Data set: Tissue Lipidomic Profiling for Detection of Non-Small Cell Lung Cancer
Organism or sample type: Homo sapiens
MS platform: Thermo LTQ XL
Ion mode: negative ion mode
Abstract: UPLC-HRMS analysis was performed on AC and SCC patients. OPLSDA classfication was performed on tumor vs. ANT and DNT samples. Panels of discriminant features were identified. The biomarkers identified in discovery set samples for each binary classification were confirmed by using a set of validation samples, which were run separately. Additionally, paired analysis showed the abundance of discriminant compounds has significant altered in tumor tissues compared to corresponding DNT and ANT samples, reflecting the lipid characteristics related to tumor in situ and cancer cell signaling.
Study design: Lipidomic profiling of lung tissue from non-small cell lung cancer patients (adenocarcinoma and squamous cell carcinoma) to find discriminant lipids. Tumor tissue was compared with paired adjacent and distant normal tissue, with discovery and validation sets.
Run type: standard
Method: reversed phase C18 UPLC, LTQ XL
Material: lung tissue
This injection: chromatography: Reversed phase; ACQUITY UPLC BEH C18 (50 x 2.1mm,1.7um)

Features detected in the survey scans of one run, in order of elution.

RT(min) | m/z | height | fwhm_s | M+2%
7.15 | 202.025 | 4.1e4 | 154 | -
7.15 | 264.053 | 3.6e4 | 12 | -
7.15 | 163.039 | 3.3e4 | 7 | -
7.15 | 152.063 | 2.6e4 | 7 | -
7.15 | 131.060 | 2.4e4 | 18 | -
7.15 | 173.830 | 2.3e4 | 6 | -
7.17 | 299.919 | 4.4e4 | 116 | -
7.17 | 187.041 | 3.3e4 | 48 | -
7.17 | 172.998 | 3.1e4 | 8 | -
7.17 | 378.919 | 3.0e4 | 9 | -
7.17 | 149.046 | 3.0e4 | 23 | -
7.19 | 160.998 | 3.2e4 | 52 | -
7.19 | 119.034 | 3.2e4 | 23 | -
7.19 | 380.086 | 2.9e4 | 8 | -
7.19 | 240.052 | 2.8e4 | 19 | -
7.19 | 187.941 | 2.8e4 | 14 | -
7.19 | 223.073 | 2.6e4 | 26 | -
7.19 | 296.050 | 2.6e4 | 23 | -
7.21 | 258.844 | 3.6e4 | 28 | -
7.21 | 127.039 | 2.5e4 | 34 | -
7.21 | 343.066 | 2.4e4 | 18 | -
7.23 | 217.072 | 4.2e4 | 31 | -
7.23 | 226.016 | 3.4e4 | 18 | -
7.23 | 158.054 | 3.3e4 | 133 | -
7.23 | 181.063 | 2.9e4 | 11 | -
7.23 | 210.049 | 2.8e4 | 6 | -
7.23 | 140.034 | 2.6e4 | 8 | -
7.25 | 145.086 | 4.3e4 | 73 | -
7.25 | 275.069 | 3.8e4 | 65 | -
7.25 | 147.038 | 3.3e4 | 11 | -
7.27 | 134.046 | 4.8e4 | 75 | -
7.27 | 175.014 | 3.1e4 | 25 | -
7.27 | 221.800 | 3.0e4 | 18 | -
7.27 | 259.073 | 2.9e4 | 11 | -
7.27 | 152.045 | 2.8e4 | 14 | -
7.27 | 261.053 | 2.8e4 | 6 | -
7.27 | 199.849 | 2.7e4 | 13 | -
7.27 | 151.025 | 2.5e4 | 13 | -
7.27 | 167.070 | 2.3e4 | 12 | -
7.29 | 176.825 | 3.7e4 | 34 | -
7.29 | 138.030 | 3.7e4 | 25 | -
7.29 | 261.813 | 3.1e4 | 7 | -
7.29 | 789.548 | 2.9e4 | 7 | -
7.29 | 139.003 | 2.4e4 | 7 | -
7.29 | 287.069 | 2.4e4 | 12 | -
7.29 | 243.052 | 2.3e4 | 12 | -
7.31 | 168.030 | 3.8e4 | 25 | -
7.31 | 141.074 | 2.9e4 | 9 | -
7.31 | 177.066 | 2.7e4 | 28 | -
7.31 | 173.117 | 2.6e4 | 8 | -
7.31 | 212.009 | 2.4e4 | 8 | -
7.33 | 304.055 | 4.2e4 | 54 | -
7.33 | 255.233 | 4.1e4 | 124 | -
7.33 | 188.009 | 3.8e4 | 19 | -
7.33 | 240.089 | 3.7e4 | 11 | -
7.33 | 218.905 | 3.6e4 | 16 | -
7.33 | 355.029 | 3.0e4 | 39 | -
7.33 | 281.842 | 2.9e4 | 27 | -
7.33 | 150.066 | 2.8e4 | 8 | -
7.35 | 172.062 | 2.9e4 | 12 | -
7.37 | 232.062 | 4.4e4 | 133 | -
7.37 | 127.014 | 3.3e4 | 5 | -
7.37 | 112.003 | 3.3e4 | 35 | -
7.37 | 154.086 | 3.1e4 | 15 | -
7.37 | 183.038 | 2.9e4 | 15 | -
7.37 | 238.062 | 2.8e4 | 9 | -
7.39 | 324.943 | 4.0e4 | 13 | -
7.39 | 282.034 | 3.3e4 | 21 | -
7.39 | 205.025 | 2.6e4 | 13 | -
7.41 | 303.071 | 3.8e4 | 34 | -
7.41 | 162.838 | 3.0e4 | 9 | -
7.41 | 153.018 | 2.8e4 | 9 | -
7.41 | 196.044 | 2.3e4 | 9 | -
7.43 | 649.553 | 3.4e4 | 15 | -
7.43 | 119.946 | 3.0e4 | 29 | -
7.43 | 300.089 | 2.9e4 | 8 | -
7.43 | 378.919 | 2.8e4 | 12 | -
7.43 | 152.063 | 2.6e4 | 12 | -
7.45 | 134.046 | 4.5e4 | 11 | -
7.45 | 226.062 | 4.1e4 | 31 | -
7.45 | 294.179 | 2.8e4 | 8 | -
7.45 | 373.141 | 2.4e4 | 7 | -
7.47 | 159.038 | 4.5e4 | 54 | -
7.47 | 263.068 | 2.6e4 | 7 | -
7.47 | 103.039 | 2.6e4 | 9 | -
7.47 | 264.053 | 2.2e4 | 5 | -
7.47 | 131.060 | 2.1e4 | 8 | -
7.48 | 214.073 | 4.6e4 | 58 | -
7.48 | 131.043 | 4.2e4 | 161 | -
7.48 | 172.097 | 2.5e4 | 8 | -
7.50 | 249.978 | 3.8e4 | 40 | -
7.50 | 217.036 | 2.9e4 | 21 | -
7.50 | 276.053 | 2.7e4 | 15 | -
7.50 | 287.791 | 2.5e4 | 8 | -
7.52 | 145.022 | 4.0e4 | 9 | -
7.52 | 210.067 | 4.0e4 | 87 | -
7.52 | 311.169 | 3.6e4 | 32 | -
7.52 | 228.041 | 3.5e4 | 21 | -
7.52 | 205.918 | 3.5e4 | 23 | -
7.52 | 161.071 | 3.4e4 | 18 | -
